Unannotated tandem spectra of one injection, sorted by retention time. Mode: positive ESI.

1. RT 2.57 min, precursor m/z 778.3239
Product m/z	intensity
126.0557	5
127.0367	6
138.0538	8
145.0504	8
163.0594	30
168.0642	11
173.0920	21
204.0866	100
274.1320	8
366.1407	25
431.2137	4
454.2065	5
501.2670	12
528.1979	9
532.2616	16
704.3356	21
705.3408	13
735.3309	4
775.3942	8
776.3982	6

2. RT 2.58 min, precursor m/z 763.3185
Product m/z	intensity
126.0596	19
127.0307	6
138.0563	6
145.0495	15
163.0600	35
168.0638	28
169.0693	5
173.0901	39
186.0772	10
204.0862	100
205.0892	7
274.1355	14
295.1039	5
329.1789	7
331.1987	5
332.1400	7
366.1381	39
367.1480	5
368.1281	7
429.2096	11
431.1663	8
431.2035	5
454.2155	10
501.2684	17
528.1844	8
532.2616	9
690.2607	5
704.3458	41
705.2987	5
705.3463	10
759.4060	6
760.3399	13
760.3860	17
760.4233	13
761.2448	6
761.4043	8

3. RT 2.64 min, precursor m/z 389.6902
Product m/z	intensity
84.0793	11
102.0533	15
110.0719	100
129.0669	18
129.0990	24
130.0852	14
132.1010	13
136.0756	15
141.0646	17
143.1174	20
147.1146	19
156.0737	18
159.0767	27
162.1019	12
167.0822	14
175.1167	25
183.1096	12
189.1208	20
195.0748	18
197.1302	19
199.1069	31
203.1038	12
212.1006	13
213.0898	11
215.1391	88
216.1397	13
221.1015	17
227.1017	21
230.1352	42
231.0996	18
235.1175	14
249.0964	13
267.1066	24
307.1618	15
356.1483	21
378.1453	20

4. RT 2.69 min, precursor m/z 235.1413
Product m/z	intensity
83.0570	5
84.0834	13
86.0946	7
95.0621	9
102.0551	6
110.0718	100
111.0769	5
120.0820	7
130.0858	4
133.0546	8
147.0917	4
161.0504	6
164.1168	7
166.0602	7
175.1217	5
176.1138	4
178.1281	14
179.1318	5
220.1084	8
223.1546	9
224.1569	5

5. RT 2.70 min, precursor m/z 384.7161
Product m/z	intensity
84.0458	18
84.0820	19
86.0996	25
98.0657	13
110.0728	21
129.0636	12
129.1017	12
130.0897	24
136.0742	100
137.0800	14
141.1000	17
147.1110	32
155.0828	49
158.0924	15
173.0904	55
173.1265	25
175.1169	49
178.0451	13
183.0793	13
183.1465	46
186.1231	15
187.1057	54
193.0976	23
201.0889	12
201.1247	11
209.0879	12
211.1489	20
226.1581	16
228.1311	11
244.1637	94
245.1674	17
258.1440	20
279.1002	15
325.1841	31
326.1798	13
358.2129	26

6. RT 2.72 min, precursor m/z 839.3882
Product m/z	intensity
115.0868	4
138.0553	5
157.0986	4
169.1014	5
191.1043	5
203.0707	6
204.0865	9
213.1234	9
215.1364	10
225.1104	5
229.1176	5
246.1668	5
257.1034	5
272.1246	5
279.1042	5
288.1351	5
297.1352	5
315.1605	5
342.1533	5
344.1012	5
371.0987	5
441.2011	5
443.2530	6
447.2148	7
481.2522	4
495.2425	7
528.2696	5
552.2275	5
595.2673	6
603.7889	5
667.3481	9
668.3326	10
678.2982	5
803.3694	4
830.4475	5
839.3870	100

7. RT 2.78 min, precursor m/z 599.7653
Product m/z	intensity
136.0763	100
137.0791	8
175.0690	12
187.1076	7
200.1007	4
203.0659	17
234.1456	9
235.1434	17
244.1581	6
263.1367	11
288.1445	4
302.1132	4
320.1238	8
338.1354	5
348.1181	57
349.1222	11
362.2031	6
366.1279	44
367.1340	6
373.1325	8
433.2402	6
465.1976	8
466.1989	4
562.2841	9

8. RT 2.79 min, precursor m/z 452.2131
Product m/z	intensity
102.0571	5
112.0876	6
115.0510	6
129.0996	5
130.0511	10
136.0745	100
137.0812	9
145.0607	6
157.0594	6
157.0964	8
169.1015	5
173.0532	12
175.0697	24
175.1188	21
176.0698	4
197.1249	4
201.0871	5
203.0630	7
215.1358	5
216.1294	4
217.0796	5
223.1037	15
235.1420	21
237.1308	4
245.0738	6
261.0899	4
263.1323	5
272.1255	5
286.1858	6
302.0995	7
348.1163	11
373.2176	6
390.2435	18
391.2476	5
445.7208	6

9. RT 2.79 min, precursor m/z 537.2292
Product m/z	intensity
101.0756	8
104.0524	7
120.0813	100
121.0848	7
124.0864	15
127.0847	7
129.0656	24
129.1012	6
130.0854	10
136.0753	15
147.1073	7
155.0867	7
175.1199	8
186.0848	6
187.0661	8
187.1004	6
191.0631	17
191.1181	7
196.1113	6
200.0957	6
205.1004	9
209.1006	18
213.0831	8
216.0939	6
217.0806	6
219.1160	8
231.1143	12
240.0958	7
240.1342	8
248.1307	8
258.1071	6
261.1557	7
262.1038	16
276.1353	24
278.1484	6
316.1356	6

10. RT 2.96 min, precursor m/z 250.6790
Product m/z	intensity
83.0628	5
84.0485	4
84.0825	20
86.0976	36
99.0098	5
101.1083	5
110.0730	26
112.0886	15
115.0864	4
116.0703	32
121.0808	4
129.1062	11
130.0739	5
130.0925	10
132.0810	4
133.0989	8
134.0666	6
140.0789	18
141.0845	6
143.0796	6
151.0393	11
158.0863	23
159.0810	4
168.0691	5
169.1036	5
170.0600	7
175.1200	100
176.1199	8
185.1090	6
192.1156	5
193.1031	4
195.1174	5
197.0988	5
207.0858	4
210.1212	10
211.1483	6

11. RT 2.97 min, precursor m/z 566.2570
Product m/z	intensity
102.0548	15
129.0647	8
136.0752	9
160.0869	4
167.0929	4
187.1064	6
201.0863	100
202.0903	6
205.1005	8
215.0817	5
215.1387	12
219.0979	16
220.0978	5
233.0971	4
237.1198	5
258.1097	9
290.1320	6
365.1907	5
422.2096	7
465.2556	5
489.2635	5
493.2546	8
521.7281	4
566.2640	6

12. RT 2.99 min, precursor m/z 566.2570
Product m/z	intensity
84.0438	4
102.0559	18
120.0833	5
129.0650	7
136.0758	13
187.1089	7
189.0858	6
201.0855	100
202.0842	5
211.1077	4
215.1407	4
216.1478	5
217.0853	4
219.0961	20
244.0939	5
250.1229	9
258.1089	9
265.1168	5
274.1174	4
337.1801	4
365.1934	4
421.1665	5
422.2018	6
493.2536	9
510.2229	4
566.2542	6

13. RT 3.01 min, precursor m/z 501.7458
Product m/z	intensity
157.0998	6
172.0619	4
175.1178	8
181.0592	14
185.0547	4
187.0697	6
199.0706	11
201.0866	4
201.1243	4
215.1150	5
217.0799	80
218.0859	11
232.1414	8
244.0894	7
245.0747	100
246.0807	9
315.1305	7
344.1428	6
345.2225	6
416.2613	19

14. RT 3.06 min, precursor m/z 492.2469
Product m/z	intensity
101.0692	26
102.0533	19
120.0808	100
130.0846	37
136.0757	29
140.0722	26
143.1165	30
158.0935	27
159.0787	22
160.0770	56
168.0634	19
171.0756	25
175.1167	61
176.1173	19
183.1469	44
185.0925	58
187.0860	23
187.1032	24
195.0725	20
196.0588	17
197.1275	97
198.0848	19
201.1231	19
203.1017	41
207.1158	19
212.1006	22
215.0829	23
215.1387	34
230.1125	22
233.0974	20
242.1122	40
242.1463	74
243.1302	48
244.1647	20
255.1458	33
450.2287	25

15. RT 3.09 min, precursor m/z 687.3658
Product m/z	intensity
86.0943	15
147.0764	33
157.1322	16
185.1253	20
186.1254	11
187.0732	11
201.0853	13
218.1131	27
230.1178	11
239.1711	13
256.1634	19
258.1070	55
286.1385	74
287.1402	17
300.1531	26
301.1497	14
311.1711	17
329.1464	17
329.1810	14
343.1987	29
354.1935	17
355.2343	17
357.1745	100
358.1786	16
371.1877	62
399.1918	11
425.2413	13
428.2174	11
429.2260	14
442.2274	30
452.2531	11
470.2604	30
513.3055	12
527.2108	12
541.2991	28
687.3710	18

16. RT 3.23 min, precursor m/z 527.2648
Product m/z	intensity
129.1054	15
130.0877	7
136.0736	13
147.1153	13
169.1304	14
173.0890	6
173.1279	7
184.0989	7
187.0741	12
187.1064	32
187.1416	100
188.1498	10
197.1278	19
201.1255	13
202.0818	8
213.1248	8
215.1059	7
215.1396	63
228.1345	20
229.1486	15
230.0780	15
230.1463	10
244.1638	7
258.1399	7
267.0968	6
267.1329	6
269.1548	10
287.1645	8
297.1653	11
301.1442	8
312.1564	7
313.2188	9
316.1875	9
327.2092	13
340.1883	9
429.2345	19

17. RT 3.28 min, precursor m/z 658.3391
Product m/z	intensity
136.0728	13
169.0573	9
173.1279	10
175.1132	8
183.1116	9
184.0694	6
185.1243	6
187.0811	6
187.1137	9
198.0913	9
201.1200	11
215.1381	100
216.1422	18
223.0997	6
227.1061	6
229.0974	7
231.0932	8
244.0922	9
251.1047	9
258.1169	10
269.1595	6
276.1319	9
285.1146	13
295.1033	25
303.1360	6
313.1122	33
314.1145	7
331.1259	24
398.2038	11
410.1822	6
416.2126	11
422.1528	5
426.2010	6
444.2008	9
445.2455	6
459.2275	6

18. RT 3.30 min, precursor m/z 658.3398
Product m/z	intensity
136.0745	14
157.0945	9
157.1341	20
181.0996	8
185.1261	13
187.1066	100
188.1084	12
201.1213	9
213.1583	8
215.1386	37
227.0990	12
233.0939	11
242.1475	46
272.1030	16
285.1441	9
288.1514	28
290.1138	25
295.1002	10
297.1941	9
298.1390	8
313.1125	16
317.1325	10
325.1828	16
331.1219	11
343.1453	12
343.1937	11
345.1885	14
361.1510	15
369.1770	8
398.2406	9
429.2165	13
456.2286	14
458.2142	11
459.2167	8
459.2446	9
474.2345	28

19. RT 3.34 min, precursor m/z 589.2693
Product m/z	intensity
86.0975	18
120.0801	30
136.0752	21
157.1320	100
185.1276	87
186.1288	12
187.1038	13
201.1262	13
213.1222	13
213.1578	14
215.1381	51
216.0983	14
217.0843	13
217.1168	15
229.1184	17
229.1539	11
231.1227	11
243.1284	14
245.1319	19
246.0922	11
258.1101	11
265.1179	24
293.1103	36
295.1278	80
310.1783	24
342.1926	13
358.1625	11
360.1335	14
372.1631	13
456.2015	12
459.2073	11
471.2447	15
473.2030	16
579.2913	12
587.1367	17
587.3179	15

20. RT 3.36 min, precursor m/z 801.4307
Product m/z	intensity
173.0904	15
185.1278	9
201.0827	12
203.1009	72
215.1386	22
241.1520	10
243.1322	11
274.1366	19
286.1741	32
287.1790	8
314.1664	18
326.1671	20
344.1779	18
356.2070	8
357.2101	24
385.2018	15
387.2161	9
397.2058	68
398.2100	12
415.2150	68
416.2181	11
441.2339	14
468.2416	40
469.2355	7
486.2505	62
487.2575	11
500.3014	19
510.2897	19
528.2991	77
529.3057	16
554.3195	12
571.3444	20
581.3278	28
599.3371	100
600.3383	30
801.4312	23

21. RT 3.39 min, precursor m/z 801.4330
Product m/z	intensity
173.0900	20
203.1024	96
204.1083	13
215.1385	20
243.1334	19
268.1616	10
274.1406	37
286.1772	38
314.1678	25
326.1701	31
344.1823	26
357.2121	28
358.2168	13
379.2046	15
385.2106	10
387.2164	16
397.2089	75
398.2088	25
415.2184	100
416.2196	28
441.2355	12
458.2683	14
468.2458	40
486.2538	82
487.2563	18
498.2832	10
500.3111	25
510.2870	23
528.3036	72
529.3043	19
554.3329	12
571.3458	22
581.3376	30
599.3392	99
600.3391	31
801.4409	14

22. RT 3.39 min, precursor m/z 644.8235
Product m/z	intensity
158.0912	12
169.0985	7
186.0854	16
186.1230	23
187.1022	7
197.0891	24
214.1167	100
215.1328	20
228.1364	15
232.1387	23
240.1370	7
268.1219	7
285.1529	27
314.1698	20
316.1117	12
342.1295	9
344.1427	11
345.2235	9
360.1427	7
383.1518	15
400.1883	21
416.2652	16
419.2116	7
426.2384	14
427.2435	14
430.1595	14
431.1598	13
501.2371	9
512.1918	14
529.2288	35
530.2213	13
602.3271	25
622.3544	7
628.3118	18
635.3187	7
644.8287	7

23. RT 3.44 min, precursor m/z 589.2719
Product m/z	intensity
120.0848	8
136.0768	16
147.1108	8
157.1328	100
158.1350	10
169.1303	8
173.0935	8
185.0924	11
185.1277	78
185.1635	12
186.1266	11
187.1056	10
201.0931	10
201.1230	9
215.1375	30
229.1179	12
242.1461	8
243.1327	11
244.0885	7
247.1062	7
257.1259	12
260.1606	12
284.1953	20
311.1809	7
333.1571	10
342.1314	8
344.1203	7
350.1824	7
371.1837	13
416.1917	7
446.2280	7
458.1944	7
458.2229	8
461.2232	10
569.1277	11
587.1320	11

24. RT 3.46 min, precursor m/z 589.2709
Product m/z	intensity
110.0671	6
147.1111	12
157.1319	95
158.1291	12
173.0960	8
177.0514	7
185.1268	100
185.1652	11
186.1300	16
187.1074	21
213.1597	16
215.1358	17
217.0818	12
228.1282	9
229.1500	16
242.1507	14
243.1328	12
260.1622	10
272.1634	9
284.1961	21
309.1087	6
314.1475	7
315.1690	6
342.1313	8
355.1880	6
358.1597	8
360.1870	8
394.2249	6
397.2027	7
406.2349	6
409.2302	7
456.2768	7
459.2228	6
586.3676	7
587.3078	12
589.2690	13

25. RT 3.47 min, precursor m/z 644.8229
Product m/z	intensity
169.0947	9
185.1248	15
186.0822	21
186.1227	16
187.1057	7
197.0914	17
214.1167	100
215.1233	13
222.0749	9
226.1209	8
229.1146	7
232.1377	39
285.1542	36
286.1556	7
315.1650	9
316.1091	14
345.2252	8
383.1557	20
400.1808	23
401.2083	7
415.1812	8
416.2518	15
428.2155	13
430.1544	17
443.2170	10
511.2209	12
511.2588	10
512.1993	18
527.2822	23
528.2944	10
529.2299	29
530.2433	10
602.3298	20
603.3282	7
628.2827	15
644.8206	11

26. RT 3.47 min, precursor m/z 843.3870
Product m/z	intensity
120.0825	19
129.1009	25
130.1024	9
173.1224	10
186.1239	38
187.1320	8
197.1300	7
216.0948	7
217.1487	8
261.1230	23
273.1541	23
274.1121	8
274.1502	13
311.1290	7
313.1209	8
330.1436	12
334.1495	7
348.1517	11
383.1934	10
387.1665	24
388.1697	11
405.1824	15
420.2255	11
439.2053	12
441.2200	8
456.2362	7
496.2350	10
496.2994	7
527.2796	11
533.2690	8
566.2766	14
583.2700	18
629.3193	7
696.3468	15
697.3453	15
843.3881	100

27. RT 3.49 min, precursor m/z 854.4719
Product m/z	intensity
168.0673	6
187.1047	12
200.1035	8
200.1363	7
222.0701	6
228.1306	10
314.1424	11
342.2127	8
356.1944	8
397.1816	7
425.1753	15
427.2263	12
441.2529	7
442.2077	10
444.2542	7
452.2395	6
467.2203	6
469.2742	13
510.2661	7
527.2916	11
538.2606	49
539.2664	11
540.3094	6
541.3160	6
555.2159	8
555.2831	57
556.2899	16
557.3417	11
640.3716	18
650.3492	6
651.3412	44
652.3459	11
668.3723	100
669.3696	32
670.3754	6
854.4647	22

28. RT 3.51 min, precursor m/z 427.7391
Product m/z	intensity
86.0978	23
101.0689	9
102.0564	11
110.0726	17
120.0796	9
129.1028	13
130.0876	8
136.0767	8
147.1107	18
158.0949	12
169.1310	8
173.1282	29
175.1172	13
181.0579	11
181.1339	12
183.1497	16
185.1652	25
187.1068	100
197.1273	29
198.1324	9
200.0994	11
200.1391	14
201.1231	18
211.1465	9
213.1579	20
215.1368	10
217.1543	9
226.0823	9
227.1028	8
229.1501	30
230.1562	8
232.1357	9
243.1070	12
258.1393	8
314.1515	11
399.2321	10

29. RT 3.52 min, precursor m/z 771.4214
Product m/z	intensity
118.0871	9
177.0520	10
183.1449	11
185.1656	10
189.1226	9
203.0990	27
211.1497	12
216.0962	18
228.1297	10
229.1527	100
230.1503	12
240.1307	9
243.1305	13
260.0890	10
300.1503	9
300.1889	27
310.1743	11
315.1620	17
328.1870	16
331.1198	18
358.1689	9
413.2414	11
415.2069	9
426.2072	9
430.1184	9
430.1917	19
431.1919	11
440.2064	9
441.2342	9
444.2101	16
472.2316	19
486.2502	10
515.2831	20
543.2745	94
544.2778	23
771.4166	33

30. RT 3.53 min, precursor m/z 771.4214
Product m/z	intensity
173.1233	8
183.1476	10
185.1701	9
187.1062	32
201.1204	10
203.1017	15
213.0941	9
216.0973	19
217.1229	9
226.1187	16
227.1079	10
229.1138	11
229.1528	100
245.0765	10
287.1678	19
298.1358	10
315.1400	11
315.1683	20
328.1852	10
329.1753	16
331.1191	40
355.1616	8
355.2094	10
358.1633	9
384.2244	13
430.1954	46
431.2036	14
443.2075	9
444.2066	27
454.2254	10
472.2448	15
515.2797	15
543.2742	45
544.2700	21
584.3336	10
771.4162	26

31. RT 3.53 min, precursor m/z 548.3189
Product m/z	intensity
129.1021	35
136.0710	20
147.1128	28
155.0783	15
169.1295	18
171.1081	16
173.0899	19
173.1254	16
175.1070	28
183.1074	14
185.0932	24
187.1443	100
188.1418	17
199.1807	54
200.1903	16
201.1240	31
203.1013	17
204.1303	38
213.0850	17
215.1394	66
216.0993	14
216.1418	16
217.1295	15
226.1153	17
227.1725	41
229.1213	41
229.1503	29
231.0908	17
235.1039	15
240.1346	15
243.1306	28
244.1672	39
246.1290	14
263.0985	15
332.1609	16
546.2983	29

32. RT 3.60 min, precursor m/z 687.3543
Product m/z	intensity
120.0817	5
136.0757	16
169.0956	7
171.1118	9
173.1271	6
177.0547	8
183.1514	7
185.0969	6
201.1230	39
205.1387	6
207.1178	9
213.0835	13
213.1202	24
214.1527	7
215.1359	8
217.0816	9
219.1534	5
227.1071	6
228.1355	6
229.0901	7
229.1158	23
229.1525	100
230.1175	8
230.1566	15
241.0859	7
258.1158	5
265.1565	6
276.1543	6
282.1828	5
287.1776	7
325.1819	6
330.2003	17
342.1989	5
346.1712	6
358.1627	22
459.2068	12

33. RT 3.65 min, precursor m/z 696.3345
Product m/z	intensity
120.0860	8
162.0572	8
171.1147	9
171.1462	72
172.1506	21
184.1043	8
187.1053	8
199.1412	100
201.0861	31
203.0925	11
208.0537	9
215.1396	18
219.1335	9
228.1328	9
229.1566	8
270.1763	48
300.1562	18
348.1426	9
352.1133	8
371.2196	12
377.1856	8
399.2172	28
447.2188	10
455.2209	8
460.2155	10
467.2452	11
472.2095	17
485.2651	16
518.2789	8
546.2475	11
546.2928	22
577.3107	9
693.3510	12
693.8574	9
694.3538	20
696.3441	28

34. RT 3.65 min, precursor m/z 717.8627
Product m/z	intensity
143.1167	9
155.0817	9
173.0942	8
175.1168	9
177.0520	13
186.0862	100
187.0870	8
200.1417	8
201.1220	8
204.0903	8
207.0648	10
207.1091	9
213.1234	11
226.1190	18
229.1567	11
258.1349	8
260.1523	9
260.1988	7
271.1736	24
272.1722	8
288.1322	18
289.1443	7
299.1674	57
300.1686	17
335.1868	7
370.1841	8
381.1997	8
450.2094	8
488.2308	14
492.2433	10
524.2712	8
587.2468	8
714.4207	23
715.3749	12
715.4304	14
717.8723	21

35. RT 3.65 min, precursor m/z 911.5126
Product m/z	intensity
169.0991	7
169.1371	8
175.1174	8
193.0813	6
201.0960	5
204.0902	14
207.0677	10
208.0612	11
213.1191	7
217.1089	8
220.1178	7
228.0781	6
247.1091	15
264.1351	5
316.0977	6
324.1910	6
329.1383	5
411.2254	6
442.2264	5
470.2451	7
497.2782	7
506.2469	5
511.2365	5
518.2175	5
579.3581	5
608.3344	12
614.3306	10
614.3679	10
696.3713	10
697.4057	6
701.3757	5
790.3915	7
794.4445	6
795.4608	8
836.3027	6
911.5249	100

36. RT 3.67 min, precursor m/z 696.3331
Product m/z	intensity
171.1109	16
171.1482	100
173.0954	12
187.1073	9
199.1425	99
200.1474	8
201.0845	30
202.0877	7
203.0935	9
207.0608	14
215.1397	15
217.1127	9
228.1387	9
229.1079	7
229.1482	14
270.1796	30
271.1815	8
300.1524	16
348.1526	18
371.2240	12
399.2179	27
401.2288	8
447.2270	24
448.2140	7
467.2565	17
468.2542	9
472.2165	15
485.2575	7
518.2982	12
519.2848	8
546.2637	10
559.2844	8
577.2900	9
640.2792	12
694.3666	9
696.3347	12

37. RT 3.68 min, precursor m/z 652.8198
Product m/z	intensity
120.0769	11
129.1122	11
136.0752	12
159.0917	14
171.1470	100
181.0464	11
186.0852	11
199.1410	70
201.0853	27
212.1048	12
215.0980	14
215.1401	21
216.1016	13
227.1006	13
231.0994	15
242.1496	12
244.0928	12
249.1221	13
263.1390	16
270.1829	40
271.1854	10
300.1490	12
314.1699	27
338.1687	17
348.1613	12
385.1872	13
391.1759	15
399.2241	11
419.2284	11
433.2385	13
442.2658	11
447.2246	11
461.2356	16
470.2132	11
538.2352	12
546.2860	14

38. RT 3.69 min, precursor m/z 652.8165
Product m/z	intensity
86.0985	20
116.0709	12
171.1136	12
171.1491	73
199.1111	12
199.1434	100
200.1414	13
201.0838	28
203.1102	11
213.1200	15
215.1074	15
215.1399	18
217.1271	11
229.1487	17
230.0806	10
231.0933	12
243.1366	11
244.1567	11
249.1219	14
261.1570	13
263.1311	21
270.1808	36
300.1476	18
314.1680	35
338.1802	19
348.1498	13
371.2247	10
385.1842	20
399.2184	10
400.2209	27
419.2338	10
433.2461	10
447.2237	13
461.2323	24
562.2833	10
651.2718	10

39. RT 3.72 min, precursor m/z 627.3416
Product m/z	intensity
86.0974	14
110.0732	10
115.0816	7
136.0731	10
162.0560	6
171.1179	6
183.1497	6
187.1035	12
201.1218	12
202.1191	6
209.1061	5
213.1207	9
215.1385	41
222.0977	9
228.1328	5
229.1505	14
243.1333	100
244.0996	6
244.1346	12
244.1691	9
263.1356	7
300.1529	13
301.0740	8
326.1465	6
342.1995	6
344.1475	16
363.1783	8
374.2719	6
439.1863	6
457.2336	7
473.2716	8
502.3074	8
624.0352	15
625.0342	6
625.3124	8
625.3645	6

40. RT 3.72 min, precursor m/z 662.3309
Product m/z	intensity
86.0993	8
104.0516	8
173.0903	7
174.0572	8
177.0506	9
187.1079	19
187.1511	8
188.0253	7
197.0437	7
201.1241	11
203.1044	10
215.1330	9
227.0995	6
228.1305	9
229.1158	23
229.1541	100
230.0683	9
230.1376	9
231.1550	8
243.1298	7
247.1129	9
300.1208	7
301.1385	6
314.1676	9
345.1366	12
368.2012	7
387.2200	10
397.1887	7
417.2237	7
427.1922	6
456.1595	7
509.2361	8
540.3535	10
544.2538	7
646.3050	7
660.3949	13

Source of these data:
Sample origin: Mus musculus
Instrument: maXis
Extract: methanol-water (7:3)
Treatment: gavage of Tyrosocholic acid
Material: ileum
Health: healthy
Method: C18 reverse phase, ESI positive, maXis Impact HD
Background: antibiotic treated (ampicillin, vancomycin, neomycin, metronidazole)
Study: Antibiotic Mice All Tissue
